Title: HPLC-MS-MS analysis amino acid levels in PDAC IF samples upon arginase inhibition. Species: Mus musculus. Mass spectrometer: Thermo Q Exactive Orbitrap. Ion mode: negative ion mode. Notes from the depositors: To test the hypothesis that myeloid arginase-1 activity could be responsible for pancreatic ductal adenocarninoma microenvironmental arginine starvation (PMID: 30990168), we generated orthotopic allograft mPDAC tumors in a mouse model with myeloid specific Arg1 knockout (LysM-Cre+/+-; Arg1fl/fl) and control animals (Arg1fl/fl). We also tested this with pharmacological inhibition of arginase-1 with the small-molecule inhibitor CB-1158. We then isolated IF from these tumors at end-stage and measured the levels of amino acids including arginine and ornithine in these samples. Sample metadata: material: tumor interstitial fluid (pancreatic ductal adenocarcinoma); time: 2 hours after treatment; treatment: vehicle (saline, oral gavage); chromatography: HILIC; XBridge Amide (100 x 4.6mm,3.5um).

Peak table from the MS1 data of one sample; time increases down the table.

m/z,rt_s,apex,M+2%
246.983,417,2.7e4,-
354.986,417,2.4e4,-
116.043,417,2.0e4,-
140.976,419,4.1e5,-
142.973,419,4.1e5,-
87.973,419,3.1e5,-
195.976,419,2.3e5,-
89.970,419,1.8e5,-
193.979,419,1.7e5,-
144.970,419,1.4e5,-
197.973,419,1.2e5,-
123.949,419,9.6e4,-
125.947,419,9.0e4,-
329.483,419,6.2e4,-
127.980,419,5.4e4,-
106.923,419,5.2e4,-
328.485,419,4.7e4,-
356.983,419,3.3e4,-
303.980,419,3.3e4,-
248.979,419,3.0e4,-
462.989,419,2.7e4,-
199.970,419,2.6e4,-
327.486,419,2.4e4,-
110.917,419,1.9e4,-
72.943,420,6.7e5,-
108.920,420,5.5e4,-
331.480,420,4.0e4,-
91.967,420,2.8e4,-
164.012,422,4.9e5,-
96.987,422,3.9e5,-
159.066,422,1.9e5,-
83.051,422,1.7e5,-
169.029,422,1.3e5,-
319.241,422,1.1e5,-
181.027,422,4.6e4,-
317.225,422,3.0e4,-
169.062,422,2.8e4,-
131.035,423,6.1e5,-
144.067,423,6.0e5,-
102.020,423,4.0e5,-
393.278,423,3.9e5,31
131.045,423,3.4e5,-
132.049,423,2.1e5,-
198.954,423,1.6e5,-
166.009,423,1.5e5,-
157.051,423,1.3e5,-
365.247,423,6.6e4,-
121.033,423,6.4e4,-
391.978,423,5.4e4,-
339.210,423,5.2e4,-
291.210,423,4.3e4,-
254.939,423,4.3e4,-
135.056,423,4.1e4,-
152.996,423,4.0e4,-
210.932,425,8.4e5,-
185.022,425,7.8e5,-
114.031,425,5.0e5,-
163.840,425,4.8e5,-
162.843,425,3.9e5,-
88.004,425,3.6e5,-
164.840,425,3.5e5,-
187.098,425,3.1e5,-
195.010,425,2.9e5,-
96.922,425,2.6e5,-
112.896,425,2.5e5,-
156.067,425,2.2e5,-
139.985,425,2.1e5,-
115.004,425,2.0e5,-
144.030,425,1.5e5,-
230.997,425,1.4e5,-
143.035,425,1.4e5,-
126.031,425,1.3e5,-
183.007,425,1.2e5,-
166.835,425,1.1e5,-
261.007,425,1.1e5,-
159.030,425,8.9e4,-
168.832,425,7.5e4,-
189.034,425,6.5e4,-
166.984,425,5.3e4,-
89.055,426,8.2e5,-
217.003,426,6.2e5,-
145.014,426,6.1e5,-
111.009,426,5.5e5,-
173.004,426,5.1e5,-
165.837,426,4.8e5,-
130.957,426,4.3e5,-
239.059,426,4.2e5,-
250.982,426,4.1e5,-
132.947,426,3.7e5,-
220.971,426,3.5e5,-
417.323,426,3.4e5,-
190.036,426,3.4e5,-
148.991,426,3.1e5,-
85.030,426,3.1e5,-
228.009,426,3.0e5,-
96.970,426,2.9e5,-
175.001,426,2.7e5,-
246.992,426,2.6e5,-
147.066,426,2.6e5,-
244.023,426,2.5e5,-
172.098,426,2.3e5,-
215.129,426,2.2e5,-
160.842,426,2.1e5,-
162.839,426,2.0e5,-
118.054,426,2.0e5,-
132.013,426,1.8e5,-
145.062,426,1.8e5,-
130.015,426,1.7e5,-
82.954,426,1.4e5,-
247.039,426,1.3e5,-
165.040,426,1.2e5,-
127.015,426,1.1e5,-
188.093,426,1.1e5,-
171.067,426,1.1e5,-
189.000,428,6.5e5,-
190.072,428,4.9e5,-
135.895,428,3.9e5,-
206.046,428,3.2e5,-
252.979,428,3.0e5,-
222.969,428,2.6e5,-
132.900,428,2.4e5,-
132.954,428,1.6e5,-
156.075,428,1.4e5,-
130.040,428,1.3e5,-
123.902,428,1.0e5,-
247.014,429,3.2e5,-
339.076,429,1.9e5,-
173.096,430,8.0e5,-
199.805,430,7.4e5,-
164.954,430,6.8e5,-
222.011,430,6.1e5,-
214.022,430,2.7e5,-
241.057,430,2.7e5,-
307.035,432,6.1e5,-
277.024,432,4.5e5,-
263.059,432,4.5e5,-
92.033,432,4.0e5,-
185.012,432,3.2e5,-
88.336,432,2.5e5,-
191.038,432,2.5e5,-
229.000,432,1.9e5,-
88.711,433,4.4e5,-
288.986,433,1.4e5,-
89.417,434,4.2e5,-
114.024,434,3.8e5,-
186.949,434,2.1e5,-
155.010,436,3.2e5,-
163.061,436,2.9e5,-
201.058,437,4.2e5,-
331.116,437,2.4e5,-
172.986,439,7.3e5,-
82.972,439,3.2e5,-
146.046,439,2.8e5,-
302.055,439,1.5e5,-
161.026,439,1.2e5,-
132.049,439,9.4e4,-
135.027,440,4.4e5,-
269.054,440,3.7e5,-
188.972,440,2.4e5,-
215.033,440,1.9e5,-
134.047,440,1.6e5,-
231.045,440,1.5e5,-
214.996,440,1.4e5,-
149.995,440,1.2e5,-
243.968,440,9.5e4,-
288.084,440,7.7e4,-
229.048,442,4.2e5,-
140.986,442,2.1e5,-
88.004,442,2.0e5,-
242.078,442,2.0e5,-
235.045,442,1.5e5,-
211.009,442,5.5e4,-
128.960,443,5.8e5,-
89.031,443,4.2e5,-
92.034,443,2.9e5,-
209.989,443,1.6e5,-
89.201,443,1.5e5,-
187.010,443,1.1e5,-
130.059,443,8.4e4,-
286.912,443,5.5e4,-
102.957,444,2.3e5,-
201.113,444,1.8e5,-
126.905,444,1.6e5,-
205.092,444,1.3e5,-
214.049,444,8.5e4,-
165.023,444,8.1e4,-
249.118,444,7.9e4,-
174.002,444,6.7e4,-
393.278,444,4.8e4,-
202.988,446,6.2e5,-
235.082,446,2.5e5,-
219.107,446,2.0e5,-
149.046,446,1.8e5,-
221.066,446,1.4e5,-
212.090,446,1.3e5,-
198.075,446,8.4e4,-
295.086,446,7.2e4,-
209.004,446,5.7e4,-
216.994,446,4.3e4,-
132.954,446,4.2e4,-
